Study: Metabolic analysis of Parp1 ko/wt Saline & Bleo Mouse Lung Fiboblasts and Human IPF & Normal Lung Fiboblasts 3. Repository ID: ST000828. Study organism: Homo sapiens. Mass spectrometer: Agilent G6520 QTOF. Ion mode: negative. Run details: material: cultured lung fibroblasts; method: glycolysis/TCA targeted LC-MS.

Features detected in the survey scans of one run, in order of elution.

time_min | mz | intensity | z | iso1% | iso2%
20.16 | 345.085 | 7.4e2 | - | - | -
20.16 | 259.018 | 6.9e2 | - | - | -
20.17 | 259.022 | 8.5e2 | - | - | -
20.17 | 263.053 | 5.1e2 | - | - | -
20.19 | 310.901 | 7.2e2 | - | - | -
20.19 | 195.031 | 5.2e2 | - | - | -
20.19 | 94.980 | 5.1e2 | - | - | -
20.21 | 155.945 | 9.6e2 | - | - | -
20.21 | 332.911 | 8.9e2 | - | - | -
20.21 | 130.087 | 6.7e2 | - | - | -
20.22 | 285.100 | 9.5e2 | - | - | -
20.24 | 176.984 | 7.3e2 | - | - | -
20.26 | 194.908 | 1.1e3 | - | - | -
20.26 | 314.902 | 7.6e2 | - | - | -
20.26 | 197.807 | 5.4e2 | - | - | -
20.27 | 241.214 | 9.8e2 | - | - | -
20.27 | 193.051 | 9.2e2 | - | - | -
20.27 | 195.810 | 5.4e2 | - | - | -
20.29 | 241.218 | 7.1e2 | - | - | -
20.29 | 229.013 | 6.4e2 | - | - | -
20.29 | 366.884 | 5.5e2 | - | - | -
20.29 | 152.934 | 5.0e2 | - | - | -
20.31 | 234.920 | 1.1e3 | - | - | -
20.31 | 263.047 | 6.4e2 | - | - | -
20.32 | 1010.013 | 5.0e2 | - | - | -
20.34 | 227.199 | 6.9e2 | - | - | -
20.34 | 196.903 | 6.3e2 | - | - | -
20.36 | 314.907 | 8.5e2 | - | - | -
20.36 | 1007.995 | 6.8e2 | - | - | -
20.39 | 294.991 | 1.1e3 | - | - | -
20.39 | 376.945 | 5.6e2 | - | - | -
20.39 | 219.844 | 5.2e2 | - | - | -
20.41 | 115.074 | 7.9e2 | - | - | -
20.41 | 152.937 | 5.9e2 | - | - | -
20.44 | 229.010 | 8.4e2 | - | - | -
20.44 | 255.820 | 6.5e2 | - | - | -
20.46 | 276.929 | 5.9e2 | - | - | -
20.46 | 376.940 | 5.6e2 | - | - | -
20.47 | 248.042 | 8.4e2 | - | - | -
20.47 | 197.808 | 5.7e2 | - | - | -
20.47 | 211.930 | 5.2e2 | - | - | -
20.49 | 433.294 | 6.8e2 | - | - | -
20.49 | 1008.008 | 6.0e2 | - | - | -
20.51 | 284.268 | 8.5e2 | - | - | -
20.51 | 208.070 | 7.0e2 | - | - | -
20.51 | 978.978 | 6.6e2 | - | - | -
20.51 | 192.955 | 6.5e2 | - | - | -
20.51 | 171.102 | 6.4e2 | - | - | -
20.51 | 246.889 | 5.6e2 | - | - | -
20.54 | 156.989 | 7.9e2 | - | - | -
20.54 | 274.049 | 7.1e2 | - | - | -
20.54 | 255.824 | 5.5e2 | - | - | -
20.56 | 259.018 | 6.9e2 | - | - | -
20.61 | 1080.009 | 8.5e2 | - | - | -
20.61 | 305.024 | 7.9e2 | - | - | -
20.61 | 259.919 | 7.0e2 | - | - | -
20.61 | 939.999 | 6.2e2 | - | - | -
20.61 | 223.018 | 6.1e2 | - | - | -
20.61 | 130.087 | 6.0e2 | - | - | -
20.61 | 709.939 | 5.4e2 | - | - | -
20.61 | 366.887 | 5.1e2 | - | - | -
20.62 | 299.004 | 6.6e2 | - | - | -
20.62 | 235.177 | 6.5e2 | - | - | -
20.64 | 314.907 | 8.1e2 | - | - | -
20.64 | 241.216 | 7.7e2 | - | - | -
20.64 | 193.055 | 6.1e2 | - | - | -
20.66 | 143.107 | 9.3e2 | - | - | -
20.67 | 214.912 | 6.9e2 | - | - | -
20.67 | 156.944 | 6.5e2 | - | - | -
20.67 | 1010.016 | 5.7e2 | - | - | -
20.69 | 311.907 | 7.3e2 | - | - | -
20.69 | 257.819 | 7.0e2 | - | - | -
20.71 | 314.902 | 9.0e2 | - | - | -
20.71 | 260.917 | 6.0e2 | - | - | -
20.72 | 364.887 | 1.1e3 | - | - | -
20.72 | 229.010 | 6.3e2 | - | - | -
20.72 | 331.921 | 6.3e2 | - | - | -
20.74 | 121.031 | 7.4e2 | - | - | -
20.74 | 263.053 | 6.6e2 | - | - | -
20.74 | 274.053 | 6.5e2 | - | - | -
20.74 | 909.051 | 5.4e2 | - | - | -
20.76 | 132.936 | 6.2e2 | - | - | -
20.76 | 635.353 | 5.4e2 | - | - | -
20.77 | 241.217 | 9.3e2 | - | - | -
20.77 | 192.957 | 7.2e2 | - | - | -
20.77 | 1010.021 | 5.4e2 | - | - | -
20.79 | 581.955 | 7.9e2 | - | - | -
20.79 | 313.910 | 5.0e2 | - | - | -
20.81 | 248.043 | 6.9e2 | - | - | -
20.81 | 171.099 | 6.6e2 | - | - | -
20.81 | 227.202 | 6.2e2 | - | - | -
20.81 | 728.993 | 5.3e2 | - | - | -
20.82 | 259.020 | 7.8e2 | - | - | -
20.82 | 142.018 | 5.4e2 | - | - | -
20.84 | 856.980 | 7.2e2 | - | - | -
20.86 | 121.035 | 6.7e2 | - | - | -
20.86 | 313.904 | 5.5e2 | - | - | -
20.86 | 989.012 | 5.4e2 | - | - | -
20.86 | 503.272 | 5.4e2 | - | - | -
20.87 | 284.264 | 7.6e2 | - | - | -
20.87 | 211.933 | 5.1e2 | - | - | -
20.89 | 276.932 | 6.8e2 | - | - | -
20.91 | 332.914 | 9.7e2 | - | - | -
20.91 | 337.896 | 8.2e2 | - | - | -
20.92 | 299.003 | 9.0e2 | - | - | -
20.92 | 285.099 | 8.5e2 | - | - | -
20.92 | 314.907 | 7.3e2 | - | - | -
20.94 | 294.993 | 8.8e2 | - | - | -
20.97 | 214.911 | 5.7e2 | - | - | -
20.99 | 292.889 | 1.0e3 | - | - | -
21.01 | 310.900 | 8.1e2 | - | - | -
21.01 | 208.071 | 6.8e2 | - | - | -
21.01 | 177.034 | 5.0e2 | - | - | -
21.02 | 396.864 | 5.8e2 | - | - | -
21.04 | 281.247 | 6.8e2 | - | - | -
21.04 | 209.065 | 5.3e2 | - | - | -
21.06 | 755.983 | 9.1e2 | - | - | -
21.06 | 121.032 | 6.1e2 | - | - | -
21.07 | 325.016 | 8.7e2 | - | - | -
21.07 | 193.052 | 8.0e2 | - | - | -
21.07 | 250.977 | 6.4e2 | - | - | -
21.07 | 423.087 | 5.3e2 | - | - | -
21.07 | 337.901 | 5.0e2 | - | - | -
21.09 | 503.269 | 6.4e2 | - | - | -
21.09 | 248.040 | 6.3e2 | - | - | -
21.09 | 489.276 | 6.0e2 | - | - | -
21.09 | 212.932 | 6.0e2 | - | - | -
21.09 | 345.087 | 5.2e2 | - | - | -
21.11 | 229.015 | 5.5e2 | - | - | -
21.11 | 426.025 | 5.1e2 | - | - | -
21.12 | 259.920 | 9.3e2 | - | - | -
21.12 | 171.138 | 8.1e2 | - | - | -
21.12 | 227.201 | 7.0e2 | - | - | -
21.14 | 285.097 | 9.4e2 | - | - | -
21.14 | 313.907 | 7.9e2 | - | - | -
21.16 | 194.905 | 1.1e3 | - | - | -
21.16 | 335.902 | 5.7e2 | - | - | -
21.16 | 558.058 | 5.0e2 | - | - | -
21.17 | 305.021 | 9.9e2 | - | - | -
21.17 | 227.199 | 7.6e2 | - | - | -
21.17 | 978.976 | 6.4e2 | - | - | -
21.17 | 728.992 | 6.2e2 | - | - | -
21.17 | 1046.009 | 5.4e2 | - | - | -
21.17 | 983.291 | 5.4e2 | - | - | -
21.19 | 176.985 | 6.3e2 | - | - | -
21.19 | 246.889 | 6.2e2 | - | - | -
21.21 | 116.969 | 1.1e3 | - | - | -
21.21 | 1005.970 | 8.5e2 | - | - | -
21.21 | 1177.235 | 5.8e2 | - | - | -
21.22 | 1007.992 | 8.4e2 | - | - | -
21.22 | 305.025 | 8.2e2 | - | - | -
21.22 | 156.989 | 6.2e2 | - | - | -
21.22 | 152.936 | 5.6e2 | - | - | -
21.24 | 313.905 | 7.0e2 | - | - | -
21.27 | 156.944 | 9.2e2 | - | - | -
21.27 | 338.896 | 5.5e2 | - | - | -
21.32 | 337.895 | 6.2e2 | - | - | -
21.34 | 155.944 | 1.0e3 | - | - | -
21.34 | 1034.987 | 6.5e2 | - | - | -
21.34 | 470.256 | 5.8e2 | - | - | -
21.36 | 248.040 | 6.1e2 | - | - | -
21.36 | 1008.014 | 5.4e2 | - | - | -
21.37 | 192.959 | 6.2e2 | - | - | -
21.37 | 693.970 | 5.6e2 | - | - | -
21.39 | 257.921 | 9.6e2 | - | - | -
21.39 | 132.937 | 6.7e2 | - | - | -
21.39 | 156.989 | 6.3e2 | - | - | -
21.39 | 129.091 | 6.2e2 | - | - | -
21.41 | 259.017 | 7.8e2 | - | - | -
21.41 | 211.930 | 5.1e2 | - | - | -
21.42 | 440.871 | 5.6e2 | - | - | -
21.42 | 211.933 | 5.4e2 | - | - | -
21.42 | 196.904 | 5.2e2 | - | - | -
21.46 | 229.011 | 5.3e2 | - | - | -
21.47 | 380.905 | 6.3e2 | - | - | -
21.49 | 366.885 | 5.5e2 | - | - | -
21.51 | 331.917 | 7.2e2 | - | - | -
21.51 | 173.077 | 5.3e2 | - | - | -
21.52 | 176.043 | 9.3e2 | - | - | -
21.52 | 209.065 | 5.4e2 | - | - | -
21.54 | 223.020 | 5.4e2 | - | - | -
21.56 | 176.982 | 7.4e2 | - | - | -
21.56 | 325.017 | 6.4e2 | - | - | -
21.56 | 489.280 | 5.8e2 | - | - | -
21.59 | 176.046 | 8.2e2 | - | - | -
21.59 | 155.945 | 7.3e2 | - | - | -
21.61 | 255.821 | 7.8e2 | - | - | -
21.61 | 208.070 | 6.8e2 | - | - | -
21.61 | 396.862 | 5.9e2 | - | - | -
21.61 | 503.274 | 5.7e2 | - | - | -
21.61 | 192.959 | 5.4e2 | - | - | -
21.62 | 487.283 | 1.0e3 | - | - | -
21.66 | 209.932 | 9.1e2 | - | - | -
21.67 | 176.985 | 8.2e2 | - | - | -
21.67 | 274.051 | 4.9e2 | - | - | -
21.69 | 284.267 | 8.3e2 | - | - | -
21.69 | 299.005 | 5.9e2 | - | - | -
21.69 | 171.138 | 5.4e2 | - | - | -
21.69 | 305.023 | 5.2e2 | - | - | -
21.71 | 260.918 | 6.8e2 | - | - | -
